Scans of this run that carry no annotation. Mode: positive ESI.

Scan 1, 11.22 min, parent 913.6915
```text
913.6850/999
911.7714/148
911.6871/375
911.6270/153
910.6824/285
910.6281/145
909.6880/153
909.6417/175
897.5268/144
885.5443/258
853.6613/118
852.6595/189
807.5553/120
799.5690/153
789.6526/113
649.3064/113
641.4398/160
639.2788/919
635.4775/131
635.2901/128
608.2546/129
607.2496/357
606.2316/128
339.1947/125
336.3166/120
325.1197/137
268.1769/115
244.2188/125
```

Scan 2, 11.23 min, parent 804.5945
```text
804.6005/999
802.6052/72
802.4409/87
801.5526/46
774.6035/43
750.6136/45
746.6595/40
745.5981/51
728.5461/37
707.5512/38
693.4858/81
692.4705/69
646.5002/40
623.5070/88
591.4222/48
576.5331/40
563.4748/42
449.1863/36
407.3645/54
369.2161/47
365.2341/63
364.2162/49
353.3202/61
352.2646/36
341.1996/42
255.2245/38
226.1067/43
209.0939/38
```

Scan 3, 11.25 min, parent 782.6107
```text
780.6295/252
778.6266/137
751.5797/126
721.4667/282
668.4510/132
611.4699/137
597.4760/168
595.4898/126
575.5070/139
553.3525/127
536.3101/137
516.3907/136
498.3371/606
481.3336/342
480.3312/999
479.3215/132
373.3141/167
369.2097/195
368.2111/536
351.1977/191
350.1969/553
341.2092/141
341.1757/133
332.2944/132
238.0726/209
228.0865/126
210.0740/140
184.0699/393
```

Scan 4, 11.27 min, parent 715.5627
```text
715.5684/999
713.5236/65
713.3896/194
712.4208/94
701.4621/72
699.6450/85
623.5149/58
575.5046/126
546.2949/59
524.4725/65
516.4878/87
477.3326/77
475.3242/84
460.3176/129
459.3221/241
433.2994/73
391.2570/64
351.3589/54
289.1778/54
277.2138/75
260.2423/71
252.2755/63
235.1683/62
233.1519/72
231.1725/80
221.0775/54
192.1285/83
183.1104/63
```

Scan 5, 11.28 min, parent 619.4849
```text
619.4824/999
617.5698/147
617.5196/203
617.4291/59
616.5698/37
616.5267/53
615.8604/45
615.5068/60
595.5807/110
561.5192/75
558.4135/78
505.2814/86
501.3308/71
449.3716/50
431.2841/65
395.3633/108
380.1816/106
378.1808/115
353.2492/145
348.3625/135
312.0483/78
301.0782/68
245.2094/110
211.0938/504
```

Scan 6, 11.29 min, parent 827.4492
```text
827.4449/999
825.6089/170
825.4639/147
824.8120/211
705.5883/118
701.4874/139
611.4557/118
592.3051/134
574.4809/137
545.4005/127
523.2053/117
521.4031/135
517.2687/271
501.1405/171
478.3199/242
477.3120/298
475.2036/130
464.3600/139
437.2935/127
335.2190/125
330.2059/120
319.1949/140
307.2600/128
277.2084/146
261.2388/146
260.2581/139
239.0983/182
173.1353/127
```

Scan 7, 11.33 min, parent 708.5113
```text
696.3140/37
691.4301/39
687.4391/86
665.4602/51
664.4586/56
664.0018/39
663.5251/36
663.4484/324
657.4745/41
648.4206/37
609.4182/50
608.3923/504
607.3893/913
553.3337/39
552.3319/420
551.3260/999
496.2668/155
495.5541/46
495.2647/802
481.2933/40
440.2306/47
440.1994/35
439.2086/81
432.0927/76
417.3087/38
297.1707/37
283.2621/79
235.1359/47
```

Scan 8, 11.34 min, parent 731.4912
```text
729.5220/64
728.4736/93
723.4103/93
722.3842/62
721.3915/134
720.3833/287
719.4139/61
693.4202/61
692.9075/64
692.4108/61
691.9176/120
691.4109/235
689.4501/76
688.4525/230
687.4415/999
686.4393/777
648.4296/206
647.4144/269
608.4138/60
607.4031/206
592.3600/54
552.3320/138
551.3248/258
533.2268/57
495.2683/126
412.3656/56
255.2240/67
221.0249/53
```

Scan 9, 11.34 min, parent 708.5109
```text
705.6207/50
705.4299/37
704.3137/25
687.4444/39
686.4345/44
669.4610/30
665.4547/58
664.4607/136
663.4510/338
662.4554/57
649.5342/43
648.4142/25
647.4211/33
613.4780/41
609.3909/80
608.3917/187
607.3867/936
553.3276/60
552.3318/180
551.3286/999
535.3707/26
496.3478/27
496.2720/46
495.2671/458
469.4047/28
439.2100/80
427.2314/27
283.2529/25
```

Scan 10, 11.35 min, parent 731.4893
```text
728.5909/65
727.5160/67
722.3818/87
721.4008/80
721.3617/92
720.3965/93
705.4381/90
691.9263/80
691.4216/181
689.4316/83
688.4412/344
687.5016/90
687.4405/999
686.5254/71
686.4407/814
685.4347/58
663.4457/67
649.4252/94
648.4223/372
647.4234/178
608.3874/119
607.3938/320
605.3832/60
591.3881/63
552.3309/165
551.3375/358
495.2660/206
479.2221/93
```

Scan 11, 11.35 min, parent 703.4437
```text
701.5109/37
701.4035/130
688.4315/37
687.4533/116
686.4373/810
685.4401/999
683.6298/52
663.4461/80
617.1854/41
607.3776/108
598.5352/40
551.3245/60
537.0209/43
447.2994/45
434.3080/51
416.3184/42
390.2618/62
384.3237/91
357.0697/57
351.1551/70
341.0184/62
335.2186/48
323.2730/48
304.1559/56
297.1730/39
241.0872/50
234.1945/48
220.1429/40
```

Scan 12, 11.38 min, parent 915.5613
```text
915.5558/665
913.6887/691
912.7184/93
912.6747/74
911.6623/65
887.5533/61
886.5775/108
885.5438/180
857.5358/67
757.5711/73
641.2869/63
640.2834/181
639.2750/388
638.2659/413
637.2662/999
636.2581/469
617.4988/55
607.2491/146
606.2505/158
591.2656/77
580.2569/63
579.3068/55
579.2566/84
578.2424/270
577.2435/412
521.2521/101
379.1787/63
255.1547/61
```

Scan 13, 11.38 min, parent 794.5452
```text
794.5480/132
792.6768/144
792.5688/282
792.4528/127
791.7189/289
791.5854/204
774.3762/145
727.6229/121
664.4900/171
663.4682/269
655.5230/142
653.5056/140
623.5294/140
608.3930/332
607.3940/987
586.5305/140
552.3298/484
551.3286/999
507.3644/118
485.3570/166
472.2385/132
365.2402/183
353.1848/133
327.2723/130
247.1513/147
213.0465/226
204.0082/171
198.9733/164
```

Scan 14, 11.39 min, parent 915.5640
```text
915.5682/696
913.6898/390
912.7523/43
912.6772/60
902.1115/38
886.5602/89
885.5474/175
857.5337/57
799.5573/51
641.2912/40
640.2797/65
639.2813/383
638.2682/389
637.2642/999
636.2551/326
635.4875/43
633.4447/49
609.2826/55
607.2514/102
605.2333/61
591.2556/179
579.2494/122
578.2439/206
577.2458/466
552.2715/43
497.3293/37
480.2486/36
249.1640/38
```

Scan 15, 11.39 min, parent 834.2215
```text
832.4760/100
831.6249/78
831.4853/45
830.4594/91
718.6255/61
518.4547/49
431.0867/64
429.0885/103
377.1692/47
373.1037/51
373.0693/93
371.1027/90
357.0648/128
356.0654/255
355.0681/999
304.1302/51
300.0624/92
299.0612/317
297.0787/71
285.0149/106
281.0530/144
267.0080/64
244.1224/61
225.0587/79
225.0371/57
223.0645/60
221.0835/53
173.0769/59
```

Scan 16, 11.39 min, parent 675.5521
```text
675.5514/999
673.5665/156
672.6141/55
659.5096/75
615.5053/75
607.4025/73
603.4253/54
600.5134/57
589.5958/66
572.5381/54
552.3279/74
551.3253/434
522.3456/62
520.4381/59
519.3419/76
512.9966/89
495.2646/266
437.3238/64
431.2777/62
423.3571/90
420.3091/65
419.3158/272
406.3247/56
406.1949/61
327.0743/91
301.2791/79
201.1613/66
180.0271/65
```

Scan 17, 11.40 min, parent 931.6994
```text
931.6982/999
929.6890/152
913.6920/202
877.7334/124
844.6147/424
843.6140/483
814.5969/116
813.5873/97
811.6257/96
801.5826/144
791.5818/147
779.5861/103
764.5914/106
763.5817/195
678.4960/115
653.2391/136
652.4689/112
649.5088/131
613.4420/101
611.4333/102
605.2476/107
593.2735/113
588.2214/93
583.2346/108
566.4987/94
551.2794/95
485.3587/144
360.0263/94
```

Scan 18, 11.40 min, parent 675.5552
```text
675.5495/999
673.5117/61
659.5367/75
647.3843/82
641.4598/86
615.5263/115
607.3939/191
605.4767/74
601.4996/65
595.1570/65
551.3320/129
547.3992/105
537.0024/83
495.2470/63
485.2920/68
421.3061/73
420.3116/129
419.3134/157
411.0438/86
383.1382/102
343.2156/68
335.0807/83
325.3149/98
279.1577/126
246.2186/103
237.0997/87
223.0939/65
213.1606/65
```

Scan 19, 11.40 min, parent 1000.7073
```text
1000.7067/999
998.6843/216
943.6675/32
939.7455/36
915.5566/31
791.5659/31
668.2774/38
574.4132/38
565.3398/40
550.0220/41
549.2878/32
528.2648/43
465.2217/42
452.1984/38
436.1863/37
435.1835/47
434.1722/82
388.1374/35
372.1714/31
361.0310/36
357.0648/41
355.1396/37
339.1331/30
337.1061/45
300.0476/39
293.1732/73
241.0965/34
207.0303/37
```

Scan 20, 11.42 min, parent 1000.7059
```text
1000.7026/999
998.6978/314
997.7765/52
997.7206/157
942.7066/67
940.6923/78
939.5451/49
843.6110/51
833.5213/56
687.3191/57
660.2570/49
633.4000/63
619.4547/49
608.4257/57
499.3479/52
495.2850/53
477.3034/49
446.1137/50
435.1777/120
434.1863/81
419.2621/50
388.1687/68
384.1967/58
355.1401/76
343.7796/53
337.1294/87
335.2129/51
299.0509/55
```

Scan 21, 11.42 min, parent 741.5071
```text
741.5049/999
739.6292/40
739.5770/79
739.4625/87
738.5856/57
738.3891/42
737.5892/68
726.6470/36
708.3940/33
685.4278/44
683.5256/35
519.3506/37
467.3439/47
461.3644/37
429.2755/38
412.3815/46
407.3673/41
405.3553/37
403.3192/36
366.2917/56
355.1054/36
342.3083/43
327.2285/52
310.3057/48
310.1357/34
243.2376/39
242.1300/64
229.1990/45
```

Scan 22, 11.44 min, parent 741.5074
```text
741.5041/999
739.5865/115
739.4286/51
738.5743/31
737.5909/63
721.8468/30
667.6802/37
657.3666/32
644.4477/37
601.5256/31
577.4992/30
551.5020/36
545.3560/38
456.3497/29
439.3491/30
433.2333/31
409.3784/38
394.2180/33
325.3249/34
319.3032/30
285.2204/41
277.2335/34
263.1263/31
259.2544/66
255.2164/31
244.2230/30
241.0682/32
195.0135/48
```

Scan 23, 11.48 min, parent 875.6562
```text
875.6584/999
873.7029/156
873.6417/443
873.5638/147
873.0718/78
872.5683/205
871.6008/74
858.6501/81
791.5908/84
764.5416/145
763.5433/136
623.2136/84
597.2744/121
595.2589/91
594.2688/203
593.2737/270
578.5151/95
552.2720/89
340.2117/80
313.0950/197
295.2378/80
268.2048/120
249.0840/90
244.1133/74
231.0988/108
210.0000/74
206.1393/95
205.1172/87
```

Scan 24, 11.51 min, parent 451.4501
```text
449.3028/40
387.4169/125
372.2301/57
369.3883/210
368.3881/999
356.3510/88
204.1378/107
188.0673/71
```

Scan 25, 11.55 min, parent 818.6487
```text
818.6481/999
816.6995/55
816.4514/125
815.6183/46
815.4598/108
814.4479/63
799.6019/60
743.4974/48
708.5399/53
707.5314/145
706.6426/58
706.5213/230
705.4521/91
663.5322/53
662.5518/81
639.0516/51
548.3814/65
504.4122/46
407.2272/69
402.9818/45
393.2310/48
352.1477/42
345.2169/46
308.1481/40
296.0969/56
295.0846/98
279.0700/49
249.0719/51
```

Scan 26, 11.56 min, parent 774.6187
```text
774.6194/98
772.6880/31
772.6202/65
758.5432/32
719.6075/34
708.6402/123
707.6369/578
706.6293/999
687.5386/36
648.6340/40
615.4862/34
573.4774/46
556.4031/34
505.4484/36
466.3138/37
439.1855/38
438.2687/31
430.3550/39
398.2142/33
343.2576/36
335.1807/34
327.3047/40
300.0635/40
282.1978/35
281.2235/39
276.0266/47
216.0563/30
184.0724/50
```

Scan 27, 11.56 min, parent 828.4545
```text
828.4492/999
826.6448/60
826.5693/45
826.4418/828
825.7275/53
825.6165/62
824.5920/36
738.5583/36
727.6948/41
727.5751/37
544.3584/42
478.3233/76
477.3228/252
471.3450/45
452.2607/45
441.3301/42
434.3202/37
423.3663/40
421.2101/62
415.0324/82
377.3151/42
359.0423/46
333.2397/45
299.0647/50
285.1921/47
239.0999/38
225.0326/38
201.0301/38
```

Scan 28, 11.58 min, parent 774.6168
```text
772.5985/35
771.5972/31
765.1735/24
729.6249/22
728.6283/90
708.6299/114
707.6333/453
706.9690/23
706.6311/999
702.4868/26
615.4704/25
578.5284/25
505.3264/24
503.3685/22
492.2149/26
484.4040/29
447.1839/25
426.1325/22
416.1802/22
406.3444/31
372.1110/22
363.2651/24
358.1476/22
299.0705/32
265.0840/25
233.1901/24
219.2059/23
205.1531/21
```

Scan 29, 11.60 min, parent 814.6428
```text
812.6346/148
801.5480/92
706.6245/88
706.5295/119
662.5336/184
581.4245/99
449.3403/99
392.2763/138
369.1566/118
361.1981/91
324.1531/110
313.0946/753
305.1380/210
297.1114/102
295.0823/999
294.0690/128
291.1090/107
277.1346/98
268.0994/99
267.0804/187
251.0807/98
249.0737/256
235.0561/98
223.0971/216
221.0810/97
219.2078/98
204.1816/104
189.1621/104
```

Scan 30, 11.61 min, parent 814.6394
```text
812.6118/336
810.6021/384
723.5253/391
706.5159/652
702.5880/241
671.9521/285
576.5079/272
555.5045/279
550.4175/387
520.3630/251
497.3825/241
469.3770/251
421.2875/245
371.1633/255
369.1521/812
367.1370/350
351.1784/245
341.1479/241
314.1091/408
295.0777/625
277.0661/527
267.0889/999
261.1148/340
251.0897/245
249.0808/788
244.2106/319
221.0938/418
203.0804/336
```

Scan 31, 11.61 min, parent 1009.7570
```text
1006.7201/49
1006.6768/79
1005.6912/100
954.6988/61
952.6750/58
940.7232/65
924.9739/62
902.5829/49
892.5398/51
831.0286/109
801.5688/54
777.0422/56
654.8802/59
648.4398/78
579.2646/58
536.3493/63
435.1886/50
408.1828/54
407.1945/201
406.1839/999
391.2807/64
389.1707/63
388.1729/103
359.1649/54
349.1239/75
343.2020/56
342.1686/48
337.1227/54
```

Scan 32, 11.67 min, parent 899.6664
```text
899.6664/300
886.5489/83
885.5513/302
857.5465/28
843.5596/34
799.5458/71
661.9402/28
626.2680/205
625.2659/999
624.2563/139
623.2914/190
622.2733/100
621.2720/41
608.4151/39
608.2648/39
607.2557/207
606.2374/38
591.2437/74
581.2708/101
575.2460/30
565.2418/228
563.2668/64
538.2583/221
537.2494/185
521.2672/55
504.2439/28
503.2345/57
235.1278/30
```

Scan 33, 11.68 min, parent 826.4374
```text
826.4459/999
824.6192/80
791.5754/47
774.4122/52
707.6243/74
706.6376/165
705.5554/50
642.5091/47
540.3666/50
522.3607/45
498.3613/63
461.2906/56
424.2724/54
416.2326/45
395.2260/51
390.2792/48
366.1644/45
357.0649/47
343.1083/51
335.3000/65
297.2195/52
289.1892/47
287.0995/44
283.0826/77
238.0857/59
237.0720/59
217.0730/46
190.1212/63
```

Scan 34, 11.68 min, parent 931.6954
```text
929.6874/990
928.6832/999
927.6779/146
914.6860/68
914.5725/80
913.6348/61
913.5737/75
875.7892/61
868.6728/103
859.5764/70
805.5950/68
804.6495/61
804.6029/127
803.5693/135
764.5822/59
707.6467/71
706.6382/65
653.2899/106
653.1886/84
651.4718/117
635.2927/154
633.4410/78
621.2728/57
599.4970/60
455.3104/59
437.3005/62
196.1597/70
177.0106/63
```

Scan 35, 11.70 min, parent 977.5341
```text
975.7308/403
974.7653/151
947.5807/182
931.5358/275
918.6201/148
911.6664/155
911.5555/297
910.5536/433
909.5480/996
902.5180/148
901.5277/349
877.5355/146
873.5208/505
872.7465/153
872.5232/867
871.5181/999
703.2277/146
698.1655/181
680.9501/146
635.2211/320
632.2495/278
631.2512/846
593.2039/215
560.3153/156
556.2415/184
537.2199/149
449.2054/266
334.2437/188
```

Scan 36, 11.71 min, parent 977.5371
```text
974.7115/145
973.7005/114
931.5372/143
911.5585/289
910.5523/673
909.5438/999
903.4977/102
902.5541/98
901.5240/179
889.5736/97
873.5140/153
872.5203/371
871.6296/112
871.5101/761
855.6711/124
795.5844/98
647.1862/98
635.2378/365
632.2703/143
631.5323/95
631.2540/842
593.2096/230
581.2846/128
555.2344/95
522.4199/110
418.9924/119
355.2710/109
217.1039/117
```

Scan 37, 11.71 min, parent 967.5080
```text
964.7263/98
964.5908/83
963.7159/93
932.5202/66
911.5582/173
910.5480/469
909.5445/999
898.6898/64
891.6500/46
877.5203/48
871.4845/64
707.6294/47
687.2828/48
655.2441/47
653.2292/176
633.2720/97
632.2581/179
631.2496/590
627.1489/48
601.5271/59
588.2695/117
582.2195/56
555.2276/70
537.2313/48
533.2906/58
496.3079/53
486.3903/53
334.1685/61
```

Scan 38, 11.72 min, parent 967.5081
```text
965.7261/82
912.5506/85
911.5468/143
910.5600/612
909.7123/57
909.5451/999
906.7130/54
875.5444/49
872.5225/69
872.4949/60
837.5871/53
836.5579/53
813.5515/50
788.5438/50
721.3745/62
686.1584/49
669.1651/47
653.2328/198
633.2613/53
632.2452/175
631.2510/438
629.2324/50
582.3326/53
582.2364/51
567.2187/50
441.2705/50
390.1677/53
215.1743/64
```

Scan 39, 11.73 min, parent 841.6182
```text
839.6303/999
839.5356/464
837.5924/576
800.5155/584
780.5316/567
773.5929/751
732.5161/496
706.6375/703
705.5397/424
700.6281/528
665.6110/440
664.6196/512
646.6301/783
591.4969/607
514.0069/600
407.1879/464
387.0683/655
371.2453/615
366.3625/640
334.2059/496
323.1087/424
302.1832/592
298.2706/680
292.2188/464
289.2441/488
233.1821/456
231.1954/663
223.1317/615
```

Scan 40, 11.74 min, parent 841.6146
```text
839.6304/559
826.5095/236
820.6837/261
781.5045/285
780.5822/241
779.4357/236
767.6522/253
716.5852/253
707.6821/298
682.5759/273
678.4722/261
663.6001/355
650.1751/281
612.4676/212
590.4577/220
503.4161/290
445.2951/249
439.3540/216
391.2645/273
338.2921/342
336.1409/306
268.1747/216
260.9314/294
233.1660/257
232.2065/224
231.1942/999
189.1468/359
183.1088/298
```

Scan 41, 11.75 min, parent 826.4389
```text
826.4383/999
824.6547/58
823.6073/33
822.9152/33
792.6945/38
763.6171/36
761.6381/46
758.5684/43
705.5964/43
684.9510/35
570.4089/55
551.2528/38
527.3381/39
521.3759/52
516.4208/42
466.2112/37
395.2057/34
387.3144/39
379.2194/68
312.1485/36
307.0818/39
285.0938/65
283.1179/34
283.0753/125
269.2429/43
266.0725/37
247.0612/40
221.0862/48
```

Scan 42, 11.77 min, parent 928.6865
```text
928.6823/999
926.6695/243
926.5462/50
925.6985/59
925.5424/34
914.6749/32
913.6902/28
868.6595/67
867.6645/28
845.6202/36
804.6358/33
804.5844/51
803.5887/105
800.5518/33
799.5480/31
733.5309/33
653.2811/39
651.2707/95
650.2636/30
591.2531/71
381.1735/59
380.1750/40
363.1619/68
362.1622/46
360.1417/31
350.1398/29
319.1706/28
316.1564/43
```

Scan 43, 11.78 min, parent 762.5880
```text
762.5864/999
760.6306/35
760.5842/47
759.6030/30
660.5381/25
651.4620/151
650.4583/326
632.4562/22
606.4755/44
576.3917/23
539.3691/41
539.3370/63
538.3782/27
538.3350/61
530.3868/22
520.3094/25
494.3484/70
478.2371/22
465.2477/22
464.2644/24
446.2559/23
436.2619/23
433.3021/24
418.2607/27
408.2012/53
362.1990/77
306.1331/46
278.1436/26
```

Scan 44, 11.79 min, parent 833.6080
```text
833.6122/999
831.7230/27
831.6635/31
831.5959/373
831.4839/49
830.4818/65
829.4573/120
774.6039/52
773.5889/48
771.5684/31
765.5938/31
721.4813/65
719.5791/40
718.6337/34
706.6230/43
655.5014/30
615.0672/29
553.3322/29
475.3643/29
432.2281/28
397.2504/39
296.2645/30
286.1051/92
285.0983/141
268.0872/43
267.0829/117
249.0774/29
185.0555/36
```

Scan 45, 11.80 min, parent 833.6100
```text
833.6086/999
831.6948/40
831.5984/246
831.4761/42
830.4551/103
829.4649/43
776.6556/29
775.5682/30
774.6027/76
773.5961/55
772.5531/26
723.4866/38
721.4869/25
720.3367/27
706.6370/27
661.4813/29
651.6093/24
531.3186/25
451.3281/23
340.1540/26
286.0943/50
285.0970/183
268.0907/26
267.0871/77
249.0858/29
239.0884/32
221.0827/30
175.0783/26
```

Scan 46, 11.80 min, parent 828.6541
```text
826.6509/124
826.4412/999
825.6147/96
773.5869/86
719.4712/122
700.6063/131
594.4916/83
549.2497/166
527.3854/80
489.0457/80
453.2860/91
379.2153/111
376.1709/82
353.3114/103
329.2291/90
315.1991/82
303.1139/111
291.2428/99
285.0964/775
283.0798/129
267.1710/82
267.0889/633
249.0743/252
247.0590/111
240.0896/77
239.0904/264
221.0879/89
166.1003/92
```

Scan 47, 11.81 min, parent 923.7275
```text
922.1262/23
922.0104/999
921.6536/61
921.5510/21
920.6687/50
920.5512/51
919.5462/36
868.6640/43
381.1715/68
380.1721/253
378.1548/53
363.1648/68
362.1596/280
360.1471/58
316.1572/53
311.1176/28
272.1683/21
```

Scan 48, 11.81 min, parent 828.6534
```text
826.5737/65
826.4401/999
825.6972/65
825.5833/89
793.5200/55
786.6033/55
760.5890/90
719.4611/57
706.6218/85
705.4783/58
550.2574/64
549.2504/78
512.4536/62
469.3865/53
466.3086/82
358.1688/60
356.2809/58
350.1976/56
286.1018/87
285.0961/898
269.0934/52
268.0890/124
267.0858/555
265.0679/65
249.0772/102
243.0854/77
221.0798/85
195.0948/56
```

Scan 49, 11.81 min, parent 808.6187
```text
806.6420/77
806.5878/107
806.5230/132
805.7244/126
805.6120/70
774.5483/76
752.6699/111
751.6661/471
750.6550/999
744.6116/65
741.5750/71
740.5907/64
736.6629/76
691.4963/76
676.6000/93
668.5356/72
665.6438/63
602.5248/70
578.8445/61
506.2726/88
449.3583/71
433.3233/120
398.2731/87
311.2967/88
255.2265/62
233.0865/70
223.1460/87
210.0748/94
```

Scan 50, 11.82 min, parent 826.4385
```text
826.4426/999
823.5527/77
765.6029/62
759.5978/48
706.6313/108
685.4713/44
660.5258/45
550.2606/53
549.2440/65
548.2427/65
443.3235/51
381.1620/51
337.2160/52
335.1509/64
323.1130/42
322.1191/92
286.1041/112
285.0980/268
283.2642/43
267.0847/374
265.0765/107
249.0733/47
224.0934/42
223.0981/63
205.1840/55
203.0710/50
177.0893/41
162.0592/60
```

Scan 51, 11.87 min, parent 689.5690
```text
689.5665/999
687.6523/174
687.5450/234
687.4969/364
687.4546/86
687.1422/174
686.7944/160
686.6811/89
616.4056/117
595.3553/71
549.4338/98
434.3298/88
433.3370/114
431.0826/80
429.1017/78
405.9782/86
402.3186/109
391.3178/78
384.3857/73
345.3371/108
344.0155/82
341.0222/88
339.2716/106
310.3131/122
310.2773/117
281.2473/84
279.1223/103
211.0107/73
```

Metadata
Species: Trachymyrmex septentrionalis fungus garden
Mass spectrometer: maXis
Run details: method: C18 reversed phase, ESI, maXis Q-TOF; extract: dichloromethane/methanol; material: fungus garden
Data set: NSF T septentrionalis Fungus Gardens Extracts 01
